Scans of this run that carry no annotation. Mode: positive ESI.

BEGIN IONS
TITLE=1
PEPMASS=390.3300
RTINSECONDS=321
335.301 999
268.262 594
281.132 329
146.072 317
192.139 306
213.126 306
329.184 288
351.081 288
126.057 282
350.153 282
342.671 276
376.188 276
170.965 259
307.214 253
END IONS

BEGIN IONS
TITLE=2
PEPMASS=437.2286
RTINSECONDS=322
435.234 999
371.236 651
300.173 550
125.094 486
242.809 486
187.157 431
297.796 431
338.214 431
201.071 412
372.246 385
167.115 376
434.233 376
435.055 357
190.933 348
END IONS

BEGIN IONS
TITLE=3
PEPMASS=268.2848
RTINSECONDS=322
121.958 999
246.120 894
170.082 824
227.084 824
164.984 719
159.010 701
153.130 684
219.203 613
200.028 596
125.107 508
233.045 263
END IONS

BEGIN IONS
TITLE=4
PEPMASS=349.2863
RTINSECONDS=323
145.049 999
163.061 947
109.029 792
310.239 770
127.039 562
347.177 407
179.071 326
251.197 296
315.250 289
139.009 274
153.017 266
347.318 266
181.015 259
110.066 222
END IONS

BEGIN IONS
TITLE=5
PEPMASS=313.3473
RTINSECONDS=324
268.260 999
125.067 323
225.091 292
270.128 286
148.990 274
311.166 274
269.267 250
276.180 250
291.137 238
151.005 232
199.087 232
142.936 225
240.091 225
254.247 225
END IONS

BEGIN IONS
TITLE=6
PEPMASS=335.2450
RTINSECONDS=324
283.088 999
140.985 882
292.208 849
197.084 832
265.179 749
152.002 733
267.127 716
183.040 649
131.174 616
105.110 599
325.160 583
319.223 399
276.110 350
END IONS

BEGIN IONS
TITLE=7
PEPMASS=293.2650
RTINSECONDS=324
160.133 999
233.149 491
107.047 441
240.097 441
291.149 433
161.140 416
291.361 408
142.124 375
213.098 366
251.059 366
277.217 358
107.092 350
140.107 350
278.251 325
END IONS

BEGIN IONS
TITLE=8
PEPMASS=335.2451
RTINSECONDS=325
333.205 999
333.172 701
281.106 671
220.038 656
199.112 642
247.997 626
140.036 612
281.076 612
153.025 596
245.007 596
167.031 582
325.279 537
249.054 522
333.136 477
END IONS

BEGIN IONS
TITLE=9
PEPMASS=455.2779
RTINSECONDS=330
282.158 999
419.282 905
382.066 848
312.123 792
376.099 754
388.719 754
345.965 735
347.177 716
349.197 716
213.106 641
265.918 641
453.205 641
149.099 584
414.276 584
END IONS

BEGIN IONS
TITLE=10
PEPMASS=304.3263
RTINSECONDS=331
136.112 999
183.069 646
262.113 575
256.954 555
153.064 535
213.150 535
100.991 494
289.052 494
128.157 484
205.118 484
274.162 484
267.277 464
205.175 454
237.986 454
END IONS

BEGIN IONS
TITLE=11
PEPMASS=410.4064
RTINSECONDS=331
239.130 999
381.701 844
386.251 844
321.089 827
121.099 809
234.243 758
408.214 740
241.045 723
107.088 706
118.079 689
393.359 689
203.147 672
286.244 672
109.103 620
END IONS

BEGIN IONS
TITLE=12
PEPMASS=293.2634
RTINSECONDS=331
160.133 999
158.117 221
104.961 194
161.131 182
202.068 178
273.224 170
163.111 154
237.180 150
281.319 150
239.154 142
179.092 138
291.205 126
161.190 103
END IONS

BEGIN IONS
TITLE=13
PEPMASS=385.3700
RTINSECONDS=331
282.276 999
290.146 368
376.153 355
218.820 335
337.142 335
364.204 302
383.225 263
98.983 256
267.915 256
175.120 250
369.204 250
193.117 243
323.275 230
369.257 230
END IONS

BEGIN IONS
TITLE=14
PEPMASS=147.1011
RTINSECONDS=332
120.114 999
81.873 825
129.119 724
126.964 680
116.975 666
105.059 652
104.011 637
121.962 623
124.112 594
132.068 565
131.959 550
110.005 521
133.964 492
103.958 420
END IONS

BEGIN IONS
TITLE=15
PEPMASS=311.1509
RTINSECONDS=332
142.938 999
271.277 614
160.799 604
76.937 593
191.107 583
109.101 551
183.074 541
268.263 541
233.176 520
254.241 520
285.850 500
127.112 448
251.024 448
145.109 416
END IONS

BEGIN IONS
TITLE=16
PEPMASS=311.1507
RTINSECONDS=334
142.940 999
203.792 275
255.276 238
121.098 229
155.104 220
219.103 220
155.136 211
144.932 202
251.060 197
273.892 197
218.959 188
293.176 174
105.035 160
253.144 156
END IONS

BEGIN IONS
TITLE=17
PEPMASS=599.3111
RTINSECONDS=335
311.122 999
183.842 369
142.941 322
317.238 315
472.215 295
425.256 281
597.314 281
141.998 275
430.113 275
185.964 268
210.884 268
581.193 268
596.306 268
597.278 268
END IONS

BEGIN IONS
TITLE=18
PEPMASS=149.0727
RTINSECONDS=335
147.090 999
105.035 913
133.967 543
111.106 500
102.092 465
130.018 431
132.000 388
129.114 362
132.073 362
137.108 284
126.127 276
END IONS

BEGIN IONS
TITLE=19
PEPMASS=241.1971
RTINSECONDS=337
210.606 999
118.320 954
174.633 931
130.013 863
134.635 818
121.710 772
229.501 636
91.262 432
END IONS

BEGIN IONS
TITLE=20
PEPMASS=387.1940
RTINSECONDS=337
323.119 999
305.112 915
341.135 837
136.920 493
385.189 493
357.182 355
325.106 331
385.232 313
223.131 307
325.174 295
173.093 289
387.199 283
181.074 277
139.007 271
END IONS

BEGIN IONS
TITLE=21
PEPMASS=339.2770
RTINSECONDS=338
337.103 999
163.798 163
195.136 131
246.104 120
299.165 117
179.105 105
231.289 105
265.237 105
133.037 98
269.115 98
243.228 96
337.234 84
323.132 74
294.211 62
END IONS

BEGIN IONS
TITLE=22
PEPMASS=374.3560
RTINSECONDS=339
255.231 999
372.309 120
234.137 90
251.124 79
269.263 79
343.693 79
138.107 74
135.005 71
145.049 71
250.277 71
96.085 68
151.985 68
207.135 68
209.047 67
END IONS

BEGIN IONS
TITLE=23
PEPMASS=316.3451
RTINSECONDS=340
192.982 999
105.035 947
285.901 913
149.060 758
235.989 723
312.978 706
148.157 689
155.109 689
255.992 672
314.127 654
296.293 637
245.224 482
250.759 482
314.304 448
END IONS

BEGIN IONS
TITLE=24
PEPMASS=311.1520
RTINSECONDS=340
142.935 999
138.922 846
215.136 812
98.920 779
309.093 745
169.123 660
140.173 626
309.200 593
156.941 576
252.138 576
289.144 576
289.319 558
309.135 558
144.922 542
END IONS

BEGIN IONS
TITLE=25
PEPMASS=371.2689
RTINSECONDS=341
102.098 999
77.059 926
356.340 926
89.046 890
311.122 836
242.815 817
133.102 799
268.259 799
312.141 763
193.018 745
199.986 745
311.189 745
353.244 745
255.228 690
END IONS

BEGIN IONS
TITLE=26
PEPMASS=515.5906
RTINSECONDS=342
258.279 999
259.283 300
315.130 177
264.253 166
219.846 163
368.329 148
147.086 146
405.233 146
295.151 137
502.789 137
417.267 134
513.357 131
385.236 128
499.319 128
END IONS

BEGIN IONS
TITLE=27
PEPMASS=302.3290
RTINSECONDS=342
284.299 999
147.103 331
166.165 279
266.285 268
212.241 263
285.295 263
241.267 247
137.131 237
210.890 231
132.987 216
285.319 205
300.325 205
136.110 195
213.240 195
END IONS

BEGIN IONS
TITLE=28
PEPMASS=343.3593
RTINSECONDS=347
282.284 999
326.301 636
255.227 558
340.208 370
105.035 357
283.287 350
340.697 350
300.174 344
240.239 324
307.263 324
271.782 292
298.253 292
109.101 285
80.952 273
END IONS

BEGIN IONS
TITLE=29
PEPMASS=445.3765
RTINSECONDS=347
175.987 999
133.980 942
363.070 923
353.005 886
281.113 867
407.167 867
413.229 829
164.063 811
320.305 792
333.175 792
259.138 773
241.991 716
282.289 697
192.974 641
END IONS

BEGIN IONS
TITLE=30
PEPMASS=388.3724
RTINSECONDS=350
141.124 999
371.091 884
379.376 826
364.128 807
91.986 787
386.317 787
325.989 768
304.975 730
233.176 711
168.043 692
339.152 692
269.243 653
270.832 653
256.199 634
END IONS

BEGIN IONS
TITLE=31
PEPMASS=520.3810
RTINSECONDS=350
517.310 999
518.800 820
246.064 775
104.111 761
98.985 731
124.998 701
237.100 686
139.108 671
288.964 656
502.334 656
434.005 641
518.313 611
425.996 596
149.094 582
END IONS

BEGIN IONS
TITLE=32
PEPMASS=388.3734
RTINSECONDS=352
269.250 999
270.285 575
279.251 575
327.076 575
267.043 532
386.322 521
295.223 478
249.934 467
270.239 467
306.691 456
238.995 434
154.132 423
284.201 423
282.820 402
END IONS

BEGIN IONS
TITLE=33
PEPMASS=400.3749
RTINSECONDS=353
281.246 999
386.084 753
173.027 675
201.930 675
227.123 662
391.223 662
343.007 649
141.089 636
262.193 636
357.152 636
361.157 636
275.119 623
398.358 610
282.250 597
END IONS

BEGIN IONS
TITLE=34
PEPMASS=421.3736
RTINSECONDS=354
320.297 999
333.121 491
411.281 456
381.923 396
296.292 362
356.032 353
321.298 344
360.141 344
396.167 336
402.159 336
418.740 336
419.209 336
368.963 310
363.336 301
END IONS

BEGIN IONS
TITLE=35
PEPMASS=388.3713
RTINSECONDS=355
269.247 999
270.250 374
386.721 260
349.196 237
267.176 228
225.110 223
332.253 214
149.016 205
120.112 201
344.394 192
345.196 192
373.203 164
205.061 160
221.117 155
END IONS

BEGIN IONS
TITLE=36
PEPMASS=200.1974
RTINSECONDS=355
128.103 999
83.993 542
141.955 467
142.126 467
115.091 425
78.961 415
161.130 404
160.113 361
158.963 319
169.071 159
END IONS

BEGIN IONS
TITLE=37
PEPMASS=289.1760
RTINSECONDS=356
233.093 999
287.087 738
273.215 724
161.056 709
243.023 709
146.115 652
160.131 652
147.118 608
107.078 579
253.071 579
134.119 536
177.029 536
273.113 536
193.120 521
END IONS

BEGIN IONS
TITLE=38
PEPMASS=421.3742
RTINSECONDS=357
318.281 999
363.346 538
220.159 484
296.298 476
419.276 469
280.976 430
122.052 392
319.291 392
110.976 369
210.994 346
120.982 338
320.301 323
253.207 292
91.862 277
END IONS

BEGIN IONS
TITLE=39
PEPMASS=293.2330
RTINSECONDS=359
160.133 999
291.195 254
205.121 179
104.996 164
176.096 164
179.124 164
112.115 152
165.092 148
273.208 139
258.862 136
219.203 133
123.114 130
177.127 127
271.179 127
END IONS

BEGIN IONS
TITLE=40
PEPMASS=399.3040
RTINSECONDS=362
296.290 999
357.159 845
356.152 547
123.083 528
230.814 509
335.132 500
393.406 480
397.276 451
297.294 442
363.205 442
337.859 432
152.051 423
329.245 423
239.231 413
END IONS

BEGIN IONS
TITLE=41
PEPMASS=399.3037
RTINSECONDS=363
296.293 999
357.145 431
356.162 189
297.302 149
371.229 125
397.226 117
151.120 115
312.193 115
396.781 115
221.279 112
285.336 104
358.145 102
397.330 95
86.004 93
END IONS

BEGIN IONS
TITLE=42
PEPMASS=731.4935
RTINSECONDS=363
355.152 999
357.143 154
729.485 143
142.939 125
358.141 125
298.184 123
506.315 120
545.372 116
163.073 112
344.198 109
352.716 103
427.154 103
155.087 98
399.266 94
END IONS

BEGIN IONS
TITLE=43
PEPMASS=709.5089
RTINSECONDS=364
399.270 999
317.179 392
532.809 392
707.353 385
243.132 371
335.227 364
523.789 364
664.325 350
420.215 342
355.236 335
299.188 328
357.306 328
234.914 321
272.826 321
END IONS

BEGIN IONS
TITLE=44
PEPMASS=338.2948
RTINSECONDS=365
183.940 999
265.114 963
140.145 802
298.156 714
221.031 696
323.200 696
299.161 660
308.701 660
96.059 642
268.814 642
323.164 624
257.139 606
312.095 535
321.313 535
END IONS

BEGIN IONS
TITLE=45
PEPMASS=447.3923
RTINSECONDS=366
445.310 999
344.289 311
386.752 225
142.033 216
257.184 216
377.656 216
220.150 212
245.134 212
290.194 198
131.968 194
83.902 185
383.094 185
422.254 185
301.205 180
END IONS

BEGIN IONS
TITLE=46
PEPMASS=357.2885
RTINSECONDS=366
355.153 999
338.343 628
296.290 522
355.360 401
255.155 393
252.261 378
321.231 363
321.374 356
339.343 348
286.685 333
297.291 318
176.122 310
247.085 303
252.764 280
END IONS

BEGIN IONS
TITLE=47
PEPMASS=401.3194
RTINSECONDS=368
296.291 999
297.296 666
283.262 447
358.209 438
399.306 438
109.024 412
220.189 350
340.175 350
341.207 350
339.335 342
399.358 342
134.998 333
284.263 333
344.213 333
END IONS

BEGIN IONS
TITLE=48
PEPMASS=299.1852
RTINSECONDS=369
256.008 999
133.088 948
162.101 931
258.869 847
177.109 830
279.211 796
235.219 762
293.222 711
279.078 677
157.103 626
257.248 576
167.126 559
END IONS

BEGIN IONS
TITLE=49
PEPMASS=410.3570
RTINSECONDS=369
245.144 999
159.113 962
371.038 851
148.100 833
217.134 833
346.999 833
327.148 814
338.185 814
308.293 795
203.148 759
310.297 722
371.149 722
208.225 666
408.336 666
END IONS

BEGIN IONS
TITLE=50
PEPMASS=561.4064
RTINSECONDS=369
518.153 999
120.938 864
185.018 830
558.355 796
173.080 779
292.157 779
440.130 779
355.162 745
557.998 745
523.339 728
314.223 711
394.221 711
537.284 711
170.864 678
END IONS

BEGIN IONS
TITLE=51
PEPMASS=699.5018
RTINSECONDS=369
360.095 999
690.858 909
637.555 832
697.437 717
592.915 705
499.350 653
399.187 628
441.341 628
478.472 628
265.166 615
441.191 615
166.086 602
340.194 602
645.458 602
END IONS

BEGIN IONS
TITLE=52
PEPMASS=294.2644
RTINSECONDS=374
160.134 999
277.216 523
251.075 288
274.216 288
232.223 265
109.035 253
127.099 247
161.133 241
236.054 235
286.204 229
116.109 223
179.138 218
235.085 206
249.217 206
END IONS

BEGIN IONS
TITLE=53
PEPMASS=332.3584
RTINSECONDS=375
294.242 999
123.121 692
282.727 666
161.140 653
136.152 615
91.055 602
231.002 564
270.125 564
105.094 525
158.008 525
180.994 525
291.932 512
262.078 487
119.084 474
END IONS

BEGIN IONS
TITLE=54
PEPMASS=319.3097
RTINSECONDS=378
317.207 999
151.096 849
133.085 369
277.149 200
124.996 193
131.014 179
301.299 175
141.138 172
97.100 168
257.242 154
308.894 150
277.249 147
206.228 140
317.122 140
END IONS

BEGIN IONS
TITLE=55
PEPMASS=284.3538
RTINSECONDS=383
244.238 999
237.224 944
227.198 925
270.056 851
95.090 833
118.937 833
281.306 814
268.260 759
174.886 740
209.156 722
107.051 703
119.011 703
262.970 685
243.219 666
END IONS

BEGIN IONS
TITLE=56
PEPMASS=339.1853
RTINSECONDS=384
142.939 999
308.855 337
317.231 337
105.069 331
337.107 291
238.023 271
293.178 271
125.997 258
144.934 245
319.195 238
301.827 225
331.890 172
322.260 165
226.883 152
END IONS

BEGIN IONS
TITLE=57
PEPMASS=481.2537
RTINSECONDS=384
225.154 999
269.174 895
401.267 884
243.161 723
226.157 700
241.142 677
262.180 586
300.860 586
223.139 562
160.126 528
210.918 528
143.107 517
145.016 505
458.167 505
END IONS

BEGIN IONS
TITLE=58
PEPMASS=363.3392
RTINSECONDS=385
195.121 999
98.877 530
179.114 520
361.221 510
196.129 479
171.101 449
296.119 438
232.074 418
347.151 398
284.718 377
133.086 367
358.737 367
327.180 336
361.112 326
END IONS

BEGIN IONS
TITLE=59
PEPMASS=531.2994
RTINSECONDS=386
142.938 999
529.304 852
346.203 806
201.147 738
337.230 738
351.171 659
507.925 647
179.095 636
253.074 590
423.248 590
371.226 579
133.086 568
317.079 556
387.242 556
END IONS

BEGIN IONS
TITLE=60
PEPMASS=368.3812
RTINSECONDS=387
366.139 999
301.143 694
107.053 658
219.021 585
329.173 585
207.175 573
239.135 548
240.131 524
328.120 475
345.207 475
213.179 463
213.066 451
328.199 451
153.066 438
END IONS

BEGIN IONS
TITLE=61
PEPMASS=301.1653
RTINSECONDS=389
192.220 999
257.245 803
220.871 785
265.260 713
132.050 606
179.143 571
298.360 535
191.043 464
209.191 446
128.988 339
207.029 321
281.246 321
295.137 214
135.976 107
END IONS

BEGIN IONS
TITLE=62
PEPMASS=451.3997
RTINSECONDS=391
449.368 999
213.217 502
209.119 469
366.273 350
357.242 333
178.114 322
301.275 293
283.168 282
347.314 282
292.715 277
324.327 277
396.191 265
300.819 248
395.977 243
END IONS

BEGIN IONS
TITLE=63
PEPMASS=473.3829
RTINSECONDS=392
166.093 999
199.126 982
238.149 965
270.236 864
223.154 813
415.241 813
105.071 796
441.266 779
131.003 762
471.770 762
199.050 745
325.174 745
370.185 745
387.175 745
END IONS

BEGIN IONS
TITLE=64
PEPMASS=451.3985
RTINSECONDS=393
449.376 999
133.086 388
310.266 325
433.298 320
335.187 268
391.353 268
106.944 263
239.142 263
257.248 263
307.161 263
410.131 263
449.329 263
265.157 257
283.239 251
END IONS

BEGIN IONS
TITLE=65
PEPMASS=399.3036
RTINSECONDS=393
338.346 999
153.096 874
227.144 874
162.020 843
322.932 796
299.195 765
107.086 734
119.085 687
296.280 687
330.959 687
283.266 640
219.947 624
309.275 624
397.269 609
END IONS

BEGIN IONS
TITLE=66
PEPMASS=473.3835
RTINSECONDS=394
441.270 999
471.274 999
340.109 948
339.167 931
110.957 897
87.947 863
177.115 847
235.733 847
209.116 812
471.403 796
310.316 779
393.316 762
185.124 745
223.143 745
END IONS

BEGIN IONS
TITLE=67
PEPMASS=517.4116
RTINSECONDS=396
496.713 999
311.259 939
123.039 908
417.223 848
245.147 772
452.190 772
109.097 712
219.849 696
305.215 696
369.117 681
431.237 681
479.378 666
515.267 666
227.136 651
END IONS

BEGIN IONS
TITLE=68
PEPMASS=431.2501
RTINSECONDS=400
309.282 999
429.371 864
188.103 742
249.918 742
380.272 729
380.245 661
99.045 648
263.154 648
386.932 635
428.208 635
429.308 635
307.172 621
267.215 608
381.751 608
END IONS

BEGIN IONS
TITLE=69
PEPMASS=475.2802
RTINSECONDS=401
473.337 999
270.989 991
473.383 682
424.267 463
472.740 438
435.806 430
417.227 422
219.141 414
415.282 414
275.839 406
433.309 406
295.191 390
428.752 390
265.163 382
END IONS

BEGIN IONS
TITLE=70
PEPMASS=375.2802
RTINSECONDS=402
373.349 999
329.213 694
123.051 652
353.169 555
373.256 541
143.098 486
132.983 472
283.262 472
214.101 430
333.150 375
294.935 319
END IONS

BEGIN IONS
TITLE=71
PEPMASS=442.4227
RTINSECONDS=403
309.273 999
325.239 608
402.789 608
183.099 551
183.139 551
364.181 551
175.004 540
288.210 540
165.087 528
440.292 528
310.301 517
217.105 505
265.250 505
433.243 505
END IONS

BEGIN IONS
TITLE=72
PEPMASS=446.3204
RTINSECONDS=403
444.338 999
435.291 815
443.387 689
97.880 495
399.239 495
444.220 485
170.204 465
303.001 465
237.750 436
259.144 436
362.221 436
444.304 436
221.138 427
231.014 427
END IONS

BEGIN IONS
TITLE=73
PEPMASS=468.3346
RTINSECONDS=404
450.270 999
269.801 929
325.239 912
155.099 859
466.516 859
447.892 824
254.060 807
435.229 807
427.298 789
230.189 771
462.334 754
466.305 754
222.154 719
273.198 719
END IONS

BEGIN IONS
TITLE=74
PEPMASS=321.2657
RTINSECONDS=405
276.143 999
275.099 906
295.975 874
247.251 765
220.026 734
261.124 656
319.130 640
292.943 562
319.215 562
306.175 546
277.932 500
285.221 500
236.916 484
261.185 484
END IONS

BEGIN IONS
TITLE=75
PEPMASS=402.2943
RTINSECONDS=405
318.697 999
172.143 401
254.145 387
383.815 366
399.303 359
311.297 345
394.248 324
258.187 317
283.269 317
394.204 317
400.322 317
263.300 309
175.117 274
383.990 274
END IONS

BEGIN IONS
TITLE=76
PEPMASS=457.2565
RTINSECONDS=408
142.938 999
293.123 951
177.116 838
327.327 806
271.198 789
397.158 773
398.670 741
415.164 725
237.082 709
144.929 677
402.170 677
344.900 660
448.190 660
421.311 644
END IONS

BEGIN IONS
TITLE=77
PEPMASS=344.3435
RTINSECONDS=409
106.086 999
283.263 506
135.118 344
269.023 324
107.090 292
240.242 285
331.119 285
245.228 279
342.274 279
326.298 272
326.323 272
240.813 259
327.309 221
233.054 214
END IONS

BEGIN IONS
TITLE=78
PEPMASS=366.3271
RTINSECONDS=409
95.997 999
301.202 947
219.808 792
275.205 706
230.978 620
179.050 551
256.313 517
191.817 482
223.086 172
END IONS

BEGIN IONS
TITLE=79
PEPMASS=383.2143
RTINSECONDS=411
359.220 999
246.111 757
220.904 593
253.081 538
236.840 505
273.165 505
300.284 505
323.200 494
187.024 472
340.025 472
377.034 450
284.275 439
320.957 439
142.943 428
END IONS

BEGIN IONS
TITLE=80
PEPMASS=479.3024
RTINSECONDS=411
399.305 999
400.310 978
477.319 595
315.342 489
144.073 418
398.833 411
271.215 404
313.181 397
290.170 376
405.197 369
177.117 361
465.390 354
401.312 347
241.199 326
END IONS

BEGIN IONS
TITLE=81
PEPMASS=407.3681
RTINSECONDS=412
239.149 999
133.086 488
363.315 480
277.176 427
341.278 389
213.229 381
257.268 358
340.172 358
258.248 351
377.181 351
151.101 320
221.143 313
363.286 313
195.125 305
END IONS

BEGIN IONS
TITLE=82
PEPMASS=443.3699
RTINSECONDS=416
409.761 999
441.277 601
400.217 564
185.094 537
383.328 537
315.172 518
331.097 444
153.150 426
426.345 426
269.193 416
385.165 407
441.365 398
159.027 370
440.760 370
END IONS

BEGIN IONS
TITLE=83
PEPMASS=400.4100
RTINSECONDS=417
311.293 999
338.233 194
312.301 178
160.895 154
306.276 148
307.832 148
324.324 148
396.274 140
98.128 135
226.212 135
131.089 132
309.279 132
291.113 130
311.225 127
END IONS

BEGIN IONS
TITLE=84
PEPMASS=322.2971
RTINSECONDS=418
270.187 999
284.285 654
109.070 636
263.245 636
305.240 617
205.868 436
196.116 381
125.141 363
END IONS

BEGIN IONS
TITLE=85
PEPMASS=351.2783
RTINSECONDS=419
349.186 999
305.013 413
349.237 370
225.124 344
184.037 327
295.286 327
245.007 319
107.971 310
349.272 310
129.076 293
142.081 276
310.207 276
193.948 267
328.149 267
END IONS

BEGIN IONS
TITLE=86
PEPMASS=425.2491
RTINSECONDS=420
328.171 999
273.244 918
394.272 902
321.296 886
328.203 838
322.317 805
309.206 790
385.017 773
367.367 709
365.192 693
272.938 677
295.134 677
423.183 661
267.160 644
END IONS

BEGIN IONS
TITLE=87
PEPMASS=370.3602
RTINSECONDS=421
106.088 999
85.982 294
352.227 294
324.324 264
327.223 264
106.028 259
295.229 259
154.966 253
130.998 247
211.104 247
288.944 247
277.226 241
265.153 235
353.304 217
END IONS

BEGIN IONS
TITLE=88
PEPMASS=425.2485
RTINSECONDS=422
423.283 999
248.756 717
418.069 623
325.329 576
408.300 576
355.259 564
407.372 541
365.202 517
366.681 517
275.228 506
313.979 506
385.174 506
318.992 470
218.041 458
END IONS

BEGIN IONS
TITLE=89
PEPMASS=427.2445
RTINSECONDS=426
311.291 999
425.281 870
339.034 763
303.239 670
425.420 670
171.134 634
341.133 599
325.325 552
227.999 541
409.341 541
142.123 517
209.050 517
387.179 517
425.346 517
END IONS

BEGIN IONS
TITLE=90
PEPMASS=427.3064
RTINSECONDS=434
347.313 999
151.097 658
348.319 495
427.300 450
135.056 171
396.226 154
107.090 151
273.178 151
133.088 140
370.969 140
381.184 140
172.201 137
285.282 137
347.383 137
END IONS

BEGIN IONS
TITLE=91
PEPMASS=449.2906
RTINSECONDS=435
369.296 999
370.298 174
447.261 142
314.021 112
297.006 98
209.159 87
409.193 87
316.013 85
372.711 83
447.291 80
141.088 78
191.106 78
431.079 71
405.241 69
END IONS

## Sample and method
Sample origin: Homo sapiens
Mass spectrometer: maXis
This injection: method: electrospray ionization (positive), C18 reverse phase, maXis Impact; clinical group: healthy; material: skin swab; extract: ethanol-water (1:1)
Project: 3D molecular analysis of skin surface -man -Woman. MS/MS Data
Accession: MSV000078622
